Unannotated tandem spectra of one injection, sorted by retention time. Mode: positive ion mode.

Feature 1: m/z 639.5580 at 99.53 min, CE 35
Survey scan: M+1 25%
mz,intensity
389.469,77
405.258,15
406.856,100
411.503,20
429.229,44
439.794,27
467.496,60
485.047,39
507.236,22
583.333,52
593.684,8
603.555,12
611.542,8
621.419,60

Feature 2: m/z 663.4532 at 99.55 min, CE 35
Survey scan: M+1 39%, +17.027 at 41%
mz,intensity
495.482,5
551.389,50
607.402,100

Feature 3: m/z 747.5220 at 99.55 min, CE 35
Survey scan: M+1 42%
mz,intensity
663.487,100

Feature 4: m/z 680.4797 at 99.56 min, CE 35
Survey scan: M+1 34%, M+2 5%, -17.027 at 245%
mz,intensity
590.284,100
661.978,93

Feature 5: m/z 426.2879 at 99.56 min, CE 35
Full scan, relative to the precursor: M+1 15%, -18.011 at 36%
mz,intensity
163.987,10
283.266,9
324.260,10
339.315,15
357.338,19
370.052,11
381.287,19
390.855,39
396.321,12
398.320,11
403.443,9
407.315,21
408.362,100
409.236,34

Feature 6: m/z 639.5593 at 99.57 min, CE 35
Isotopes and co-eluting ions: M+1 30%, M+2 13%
mz,intensity
242.987,11
246.980,11
361.093,13
371.187,14
389.454,45
407.027,29
411.367,45
428.734,13
439.521,11
484.728,15
485.431,31
611.257,20
621.599,100
622.679,12

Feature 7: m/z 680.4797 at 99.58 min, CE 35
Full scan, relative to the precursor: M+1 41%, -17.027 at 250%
mz,intensity
194.232,22
292.342,48
293.036,22
308.730,27
337.338,36
355.104,40
429.147,43
633.820,35
643.378,34
645.758,44
652.804,26
662.201,85
663.092,100
663.816,49

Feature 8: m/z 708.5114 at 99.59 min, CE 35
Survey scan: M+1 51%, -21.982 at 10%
mz,intensity
607.439,19
663.426,100

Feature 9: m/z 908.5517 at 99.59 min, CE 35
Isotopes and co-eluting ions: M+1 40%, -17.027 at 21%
mz,intensity
309.263,8
416.708,6
477.143,14
523.185,5
596.555,4
657.179,5
683.250,16
697.284,11
699.583,6
752.397,5
759.559,7
787.305,42
787.949,6
891.292,100

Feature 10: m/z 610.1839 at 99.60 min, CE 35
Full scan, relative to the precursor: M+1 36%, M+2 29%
mz,intensity
221.122,7
265.944,5
267.101,8
281.139,7
295.259,4
355.101,100
356.159,48
370.979,6

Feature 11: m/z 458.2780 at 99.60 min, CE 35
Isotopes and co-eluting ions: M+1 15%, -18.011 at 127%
mz,intensity
289.331,23
310.908,11
323.362,21
327.381,10
373.774,15
405.457,18
412.309,10
414.984,10
423.320,22
426.937,10
429.374,19
439.334,30
440.307,81
441.381,100

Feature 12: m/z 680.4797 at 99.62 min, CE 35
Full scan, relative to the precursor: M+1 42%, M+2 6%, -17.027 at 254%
mz,intensity
226.025,25
227.130,76
250.260,22
371.070,48
397.374,100
399.838,52
513.456,27
526.589,60
590.126,25
635.795,20
636.600,71
644.605,33
663.434,83
666.240,31

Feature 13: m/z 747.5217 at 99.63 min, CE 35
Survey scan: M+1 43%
mz,intensity
399.484,4
659.661,5
660.561,7
662.404,7
664.439,100
730.290,12

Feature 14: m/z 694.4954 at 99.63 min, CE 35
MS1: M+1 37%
mz,intensity
608.241,6
663.870,16
664.471,100

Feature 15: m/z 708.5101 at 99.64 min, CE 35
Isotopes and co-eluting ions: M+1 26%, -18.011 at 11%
mz,intensity
366.211,6
607.408,23
663.335,100
677.454,7

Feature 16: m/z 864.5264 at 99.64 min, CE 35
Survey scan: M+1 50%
mz,intensity
407.440,5
445.168,10
477.182,11
635.209,4
639.375,12
699.187,12
743.278,66
759.306,12
801.911,5
846.620,16
847.293,100

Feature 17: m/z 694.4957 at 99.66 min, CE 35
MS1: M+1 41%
mz,intensity
608.364,8
663.510,12
664.389,100

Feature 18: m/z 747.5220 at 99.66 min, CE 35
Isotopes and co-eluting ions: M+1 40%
mz,intensity
608.722,8
647.352,11
663.234,6
664.269,100
666.133,35
704.159,28
730.657,13
731.345,7

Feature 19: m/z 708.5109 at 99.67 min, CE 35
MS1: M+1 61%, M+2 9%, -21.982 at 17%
mz,intensity
607.276,13
663.363,100

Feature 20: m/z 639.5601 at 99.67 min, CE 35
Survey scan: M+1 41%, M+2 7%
mz,intensity
329.199,13
371.282,21
411.441,100
429.268,7
439.041,35
439.652,57
456.970,7
465.565,13
467.471,57
485.170,65
560.042,12
603.709,7
611.409,14
621.495,77

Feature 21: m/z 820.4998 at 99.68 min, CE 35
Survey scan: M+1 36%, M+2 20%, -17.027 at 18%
mz,intensity
299.174,4
611.376,5
697.241,12
699.285,30
803.405,100

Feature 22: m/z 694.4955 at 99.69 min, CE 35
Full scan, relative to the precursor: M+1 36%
mz,intensity
607.268,6
663.464,100

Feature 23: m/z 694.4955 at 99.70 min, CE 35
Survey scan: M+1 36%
mz,intensity
608.387,5
663.337,8
664.379,100

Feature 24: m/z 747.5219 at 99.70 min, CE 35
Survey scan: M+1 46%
mz,intensity
359.987,4
530.629,5
608.579,5
662.971,8
664.510,100
674.357,7

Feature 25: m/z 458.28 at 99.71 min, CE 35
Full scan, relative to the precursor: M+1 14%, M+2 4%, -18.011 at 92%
mz,intensity
152.852,53
187.121,19
206.950,44
242.906,26
267.199,35
323.230,17
369.273,53
397.341,49
399.252,34
409.220,16
423.307,100
430.299,24
440.385,55
441.070,47

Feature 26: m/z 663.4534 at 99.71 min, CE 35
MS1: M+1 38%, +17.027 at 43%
mz,intensity
496.258,5
552.463,23
553.446,36
608.461,31
609.456,100

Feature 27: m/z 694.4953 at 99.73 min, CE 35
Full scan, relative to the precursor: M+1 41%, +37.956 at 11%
mz,intensity
607.376,6
663.318,100

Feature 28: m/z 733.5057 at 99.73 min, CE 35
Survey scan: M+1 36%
mz,intensity
328.929,9
400.251,8
418.033,9
507.278,13
536.194,7
548.520,13
611.203,40
611.972,33
612.600,31
649.195,8
699.108,7
714.667,26
715.477,43
716.163,100

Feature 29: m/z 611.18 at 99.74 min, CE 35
mz,intensity
221.099,6
267.038,9
268.142,9
280.992,9
355.131,100
356.184,46
369.300,12
371.206,8
372.136,4
416.082,6
538.039,5
555.281,12
565.489,6

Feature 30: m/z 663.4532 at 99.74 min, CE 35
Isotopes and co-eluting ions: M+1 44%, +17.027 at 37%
mz,intensity
552.317,11
553.288,28
608.232,22
609.292,100

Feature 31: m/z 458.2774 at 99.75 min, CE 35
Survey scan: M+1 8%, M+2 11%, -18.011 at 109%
mz,intensity
202.963,20
203.980,8
204.970,9
217.256,8
227.892,10
261.234,10
324.043,12
355.751,20
409.321,12
414.293,8
423.347,30
427.222,21
440.213,100
441.226,43

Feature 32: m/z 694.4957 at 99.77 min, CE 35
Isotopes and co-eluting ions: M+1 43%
mz,intensity
607.415,7
663.377,100

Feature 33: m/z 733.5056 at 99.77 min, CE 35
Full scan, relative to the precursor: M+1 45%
mz,intensity
345.829,5
383.293,10
401.299,6
482.777,4
504.617,7
611.158,19
612.286,41
659.035,5
673.083,5
715.252,36
716.188,100

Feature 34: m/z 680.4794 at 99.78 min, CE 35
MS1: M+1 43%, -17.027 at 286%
mz,intensity
275.919,51
368.898,51
371.194,43
417.255,49
471.419,45
495.582,95
531.191,90
567.046,26
611.318,24
645.662,43
649.776,19
663.469,100
664.537,19

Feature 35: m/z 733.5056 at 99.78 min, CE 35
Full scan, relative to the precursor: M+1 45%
mz,intensity
428.052,20
519.484,6
611.634,16
613.587,37
632.612,7
664.766,4
683.224,33
715.048,12
715.953,52
717.012,100

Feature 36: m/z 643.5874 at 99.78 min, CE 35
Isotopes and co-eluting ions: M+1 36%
mz,intensity
268.006,8
354.946,9
371.215,17
382.283,7
453.503,13
457.670,20
460.236,28
468.518,21
576.562,100
610.983,14
612.293,51
625.303,33
626.271,45

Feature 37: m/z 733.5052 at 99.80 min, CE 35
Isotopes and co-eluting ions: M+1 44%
mz,intensity
314.083,4
611.357,30
612.209,28
644.572,6
679.964,6
689.916,4
714.105,15
716.181,100
716.821,6

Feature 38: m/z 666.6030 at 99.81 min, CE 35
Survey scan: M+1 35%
mz,intensity
356.093,11
381.170,8
395.350,7
499.398,8
538.495,17
554.465,15
563.536,8
580.397,8
609.571,28
610.535,100
617.701,22
619.603,8
638.746,8
649.160,8

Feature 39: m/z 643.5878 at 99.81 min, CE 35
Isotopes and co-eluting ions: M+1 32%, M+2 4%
mz,intensity
372.031,36
473.290,8
508.596,18
545.551,21
585.081,23
597.091,37
602.049,58
608.011,40
610.308,13
611.238,14
612.432,13
625.014,17
625.946,100
627.294,20

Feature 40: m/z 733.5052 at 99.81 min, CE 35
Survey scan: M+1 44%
mz,intensity
302.109,16
430.175,19
496.467,19
612.343,100
613.218,29
621.723,25
639.980,17
661.673,17
664.799,23
673.239,14
685.343,18
689.836,29
716.206,98
717.200,85

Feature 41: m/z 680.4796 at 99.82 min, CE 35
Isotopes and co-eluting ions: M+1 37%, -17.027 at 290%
mz,intensity
280.853,38
295.354,11
342.879,16
443.370,18
453.300,24
484.575,22
519.858,14
563.764,11
595.842,34
611.348,16
632.281,51
639.783,18
663.312,100
664.643,17

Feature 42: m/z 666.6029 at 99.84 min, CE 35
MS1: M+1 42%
mz,intensity
339.308,16
357.147,13
495.675,9
552.265,7
553.438,27
554.324,11
565.545,11
609.390,57
610.369,100
616.724,8
624.224,8
627.960,8
630.294,9
648.381,18

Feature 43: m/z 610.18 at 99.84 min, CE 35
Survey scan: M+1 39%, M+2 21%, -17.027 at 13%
mz,intensity
267.091,12
280.939,6
355.140,100
415.101,4
592.013,5

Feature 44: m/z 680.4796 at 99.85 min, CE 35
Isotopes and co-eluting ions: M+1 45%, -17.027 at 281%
mz,intensity
287.292,48
379.113,21
523.741,22
566.336,31
575.419,62
583.646,13
627.713,29
663.466,100
664.302,22

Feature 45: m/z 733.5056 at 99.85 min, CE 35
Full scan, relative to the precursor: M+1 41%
mz,intensity
402.325,18
438.225,23
479.251,18
519.193,18
581.708,50
610.738,43
612.314,69
613.299,47
643.578,23
699.328,57
703.278,32
715.717,33
716.766,100
717.518,59

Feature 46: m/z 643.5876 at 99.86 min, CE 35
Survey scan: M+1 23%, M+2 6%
mz,intensity
197.959,21
202.965,17
288.171,59
299.221,16
392.055,16
409.125,21
413.173,16
434.037,17
580.582,17
591.489,17
597.649,20
612.330,33
625.511,100
626.642,20

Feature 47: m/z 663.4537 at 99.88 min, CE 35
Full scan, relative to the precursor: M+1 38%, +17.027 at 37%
mz,intensity
496.394,6
551.246,18
552.387,54
607.572,21
608.393,100

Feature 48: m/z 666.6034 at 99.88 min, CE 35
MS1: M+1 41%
mz,intensity
230.285,8
250.890,5
470.288,4
498.651,7
504.235,5
550.514,5
552.044,5
553.391,23
554.495,57
609.688,100
610.465,59
617.380,10
625.782,8
648.503,20

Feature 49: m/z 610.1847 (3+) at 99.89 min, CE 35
mz,intensity
266.980,13
281.134,9
284.995,4
355.075,100
371.115,7
591.606,5
1786.988,5
1809.319,20

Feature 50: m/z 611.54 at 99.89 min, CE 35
mz,intensity
266.945,23
268.030,7
281.015,4
282.114,5
351.260,6
355.108,68
356.165,100
356.885,4
369.335,5
416.234,4
537.583,20

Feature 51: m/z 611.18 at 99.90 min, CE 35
mz,intensity
221.157,9
267.058,6
267.977,11
281.072,15
282.096,19
355.033,100
356.060,73
369.125,21
372.116,8
537.585,23
555.173,9
576.785,8
592.462,6
593.571,10

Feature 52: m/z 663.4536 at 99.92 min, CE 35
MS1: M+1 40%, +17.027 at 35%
mz,intensity
495.311,6
551.392,50
607.341,100

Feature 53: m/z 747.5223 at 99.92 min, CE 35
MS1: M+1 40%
mz,intensity
607.284,5
612.312,6
663.433,100
730.307,4

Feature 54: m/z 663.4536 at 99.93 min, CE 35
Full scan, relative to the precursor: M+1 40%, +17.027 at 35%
mz,intensity
496.414,7
551.297,18
552.317,46
607.387,32
608.354,100

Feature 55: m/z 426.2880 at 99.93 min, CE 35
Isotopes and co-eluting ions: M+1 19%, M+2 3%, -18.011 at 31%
mz,intensity
136.927,7
194.986,7
206.240,11
271.043,21
309.670,7
339.012,11
357.195,9
373.276,5
390.435,12
398.760,6
408.153,100
409.379,30

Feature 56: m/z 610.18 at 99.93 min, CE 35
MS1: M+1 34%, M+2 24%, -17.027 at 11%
mz,intensity
267.046,19
281.094,10
355.135,100
371.070,5
591.547,7

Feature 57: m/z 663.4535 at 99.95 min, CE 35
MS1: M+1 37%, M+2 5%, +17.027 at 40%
mz,intensity
495.348,8
551.303,50
607.344,100

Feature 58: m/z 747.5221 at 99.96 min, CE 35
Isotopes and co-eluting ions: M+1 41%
mz,intensity
663.393,100
730.416,6

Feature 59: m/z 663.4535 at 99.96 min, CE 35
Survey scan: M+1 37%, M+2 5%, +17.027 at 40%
mz,intensity
551.385,18
552.294,48
607.343,22
608.434,100

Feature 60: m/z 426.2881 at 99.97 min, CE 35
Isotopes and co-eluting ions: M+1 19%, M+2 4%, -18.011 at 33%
mz,intensity
171.114,30
201.045,12
207.096,18
209.238,16
245.127,29
327.316,15
328.191,14
357.196,41
385.054,17
390.360,17
391.146,35
408.206,100
409.417,69
414.063,11

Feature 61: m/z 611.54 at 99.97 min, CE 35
mz,intensity
251.260,7
267.160,28
267.999,8
281.136,10
355.020,82
356.084,100
356.982,6
369.145,13
372.132,8
414.909,9
477.019,7
507.316,6
537.632,12
593.695,9

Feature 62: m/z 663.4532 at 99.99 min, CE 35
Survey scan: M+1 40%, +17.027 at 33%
mz,intensity
495.308,5
551.385,48
607.399,100

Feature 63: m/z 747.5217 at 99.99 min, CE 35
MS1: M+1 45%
mz,intensity
374.329,4
607.388,7
612.047,6
663.431,100

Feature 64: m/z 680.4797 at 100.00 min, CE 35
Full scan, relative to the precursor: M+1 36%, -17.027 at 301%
mz,intensity
283.082,19
423.795,20
482.349,11
591.151,35
613.343,23
644.356,42
662.362,15
663.459,100
665.682,70

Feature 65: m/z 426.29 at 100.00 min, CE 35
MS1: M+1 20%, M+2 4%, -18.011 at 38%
mz,intensity
165.020,6
211.107,15
265.201,15
268.132,7
281.760,7
339.651,25
380.458,10
385.051,7
391.255,12
392.136,8
395.358,12
408.305,100
409.118,39
411.044,13

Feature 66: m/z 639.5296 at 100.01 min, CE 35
mz,intensity
371.204,11
389.363,35
406.873,11
411.506,100
429.214,16
439.453,39
466.916,12
484.655,22
485.260,86
569.427,5
593.430,4
611.514,28
621.016,13
621.681,43

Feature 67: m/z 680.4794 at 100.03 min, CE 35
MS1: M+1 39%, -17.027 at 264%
mz,intensity
229.172,37
311.233,25
324.259,24
372.282,97
381.453,100
428.666,22
455.403,68
509.222,40
512.334,20
606.579,25
608.851,22
647.561,33
662.899,20

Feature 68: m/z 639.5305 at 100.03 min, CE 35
mz,intensity
369.246,6
389.316,45
406.700,7
411.489,100
429.225,32
439.452,29
457.065,8
484.651,15
485.371,43
487.230,6
553.472,11
603.025,6
611.325,12
621.532,37

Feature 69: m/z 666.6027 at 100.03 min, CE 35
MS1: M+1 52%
mz,intensity
229.209,10
379.411,23
417.276,23
439.769,12
495.697,41
513.391,11
555.370,15
597.443,16
600.008,14
611.282,30
621.914,15
623.430,12
649.386,100
650.764,11

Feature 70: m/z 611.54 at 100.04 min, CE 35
mz,intensity
211.180,6
267.193,13
268.116,10
269.127,11
285.092,10
286.247,9
355.147,100
356.045,78
357.058,24
371.735,17
415.879,9
501.206,7
537.638,10
593.218,9

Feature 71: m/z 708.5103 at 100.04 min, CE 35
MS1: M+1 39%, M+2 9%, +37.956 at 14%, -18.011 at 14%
mz,intensity
607.546,21
663.424,100
677.440,5

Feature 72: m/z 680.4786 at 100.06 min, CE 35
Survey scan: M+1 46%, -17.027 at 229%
mz,intensity
232.886,18
366.973,26
447.781,21
484.444,29
572.353,13
649.761,17
661.848,15
662.574,100

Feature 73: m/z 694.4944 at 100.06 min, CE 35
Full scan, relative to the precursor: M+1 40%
mz,intensity
663.733,36
664.452,100

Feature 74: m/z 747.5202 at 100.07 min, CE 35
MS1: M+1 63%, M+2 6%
mz,intensity
341.383,9
507.936,6
608.615,6
612.311,6
663.237,15
664.371,100
721.117,9

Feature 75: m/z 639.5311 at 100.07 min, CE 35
mz,intensity
389.359,7
411.403,28
429.195,6
439.529,5
467.550,100
485.029,31
611.496,4
621.482,10

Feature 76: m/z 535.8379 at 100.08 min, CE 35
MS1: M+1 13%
mz,intensity
235.145,15
294.149,16
403.862,20
421.782,32
434.215,8
446.471,100
478.543,11
491.196,49
499.400,30
517.424,28

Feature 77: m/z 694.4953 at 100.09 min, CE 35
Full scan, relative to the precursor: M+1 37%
mz,intensity
608.330,5
664.285,100

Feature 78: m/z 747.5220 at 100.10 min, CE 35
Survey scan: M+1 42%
mz,intensity
499.216,10
550.471,8
576.342,14
607.286,9
608.510,17
660.559,12
663.882,57
664.634,100
695.014,5
698.568,6
712.063,17
722.055,11
730.468,12
740.125,5

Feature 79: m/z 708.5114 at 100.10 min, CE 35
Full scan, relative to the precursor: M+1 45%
mz,intensity
607.376,12
662.807,11
663.487,100

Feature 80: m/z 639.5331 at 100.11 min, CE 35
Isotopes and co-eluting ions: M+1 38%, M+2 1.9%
mz,intensity
388.417,6
389.440,9
411.360,40
429.817,19
440.453,6
467.468,40
468.547,100
485.072,20
485.742,10
486.414,23
604.440,5
612.672,7
621.461,15
622.511,14

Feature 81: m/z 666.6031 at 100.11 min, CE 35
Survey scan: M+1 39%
mz,intensity
279.203,17
421.893,13
457.336,21
471.283,16
495.465,89
551.239,18
597.278,14
611.540,43
618.672,26
623.188,21
626.294,16
631.172,20
649.384,100
650.578,18

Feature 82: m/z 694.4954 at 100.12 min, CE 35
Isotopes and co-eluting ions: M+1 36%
mz,intensity
607.439,6
663.357,100

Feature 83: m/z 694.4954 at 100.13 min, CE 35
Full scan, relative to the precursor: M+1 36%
mz,intensity
608.480,7
663.832,44
664.480,100

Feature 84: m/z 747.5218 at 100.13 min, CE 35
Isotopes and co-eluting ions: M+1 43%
mz,intensity
310.892,6
517.449,5
522.107,5
663.488,27
664.512,100

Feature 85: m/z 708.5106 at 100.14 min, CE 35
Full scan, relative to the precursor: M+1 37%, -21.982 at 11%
mz,intensity
607.463,16
663.355,100

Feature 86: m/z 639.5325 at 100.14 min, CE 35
mz,intensity
389.369,14
390.321,5
411.347,7
412.422,36
420.142,7
429.211,7
467.482,69
468.549,100
485.270,20
486.235,45
611.637,14
612.455,8
621.851,8
622.623,9

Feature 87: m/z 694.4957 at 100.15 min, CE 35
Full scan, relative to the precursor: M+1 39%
mz,intensity
607.363,7
663.360,100

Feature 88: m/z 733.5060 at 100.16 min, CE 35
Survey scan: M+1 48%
mz,intensity
413.078,16
478.518,15
547.423,5
559.370,10
560.463,6
565.730,8
611.144,12
612.187,100
673.645,6
677.607,5
699.602,6
715.077,51
715.743,30
716.399,76

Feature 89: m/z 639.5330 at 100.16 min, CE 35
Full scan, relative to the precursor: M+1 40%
mz,intensity
408.370,9
412.407,14
430.094,6
441.307,6
467.695,49
468.437,100
485.264,30
486.161,21
505.418,4
622.914,10

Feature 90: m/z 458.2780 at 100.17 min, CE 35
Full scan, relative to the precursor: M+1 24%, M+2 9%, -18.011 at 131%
mz,intensity
135.892,17
160.974,48
163.165,23
205.190,21
240.296,9
255.258,11
323.221,12
338.362,9
373.745,15
375.697,14
413.331,53
423.392,100
427.446,20
441.364,27

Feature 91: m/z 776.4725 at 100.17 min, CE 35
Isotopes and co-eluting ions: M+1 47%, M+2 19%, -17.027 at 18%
mz,intensity
329.245,13
353.681,9
445.458,8
446.734,5
477.311,10
502.909,6
507.233,7
547.256,8
566.998,11
655.260,100
671.374,6
682.899,8
758.638,21
759.383,77

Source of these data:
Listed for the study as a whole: food metagenome, blank sample
Instrument: LTQ-FT (Thermo Fisher Scientific)
Run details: food: Liquid milk; organism: food metagenome
Data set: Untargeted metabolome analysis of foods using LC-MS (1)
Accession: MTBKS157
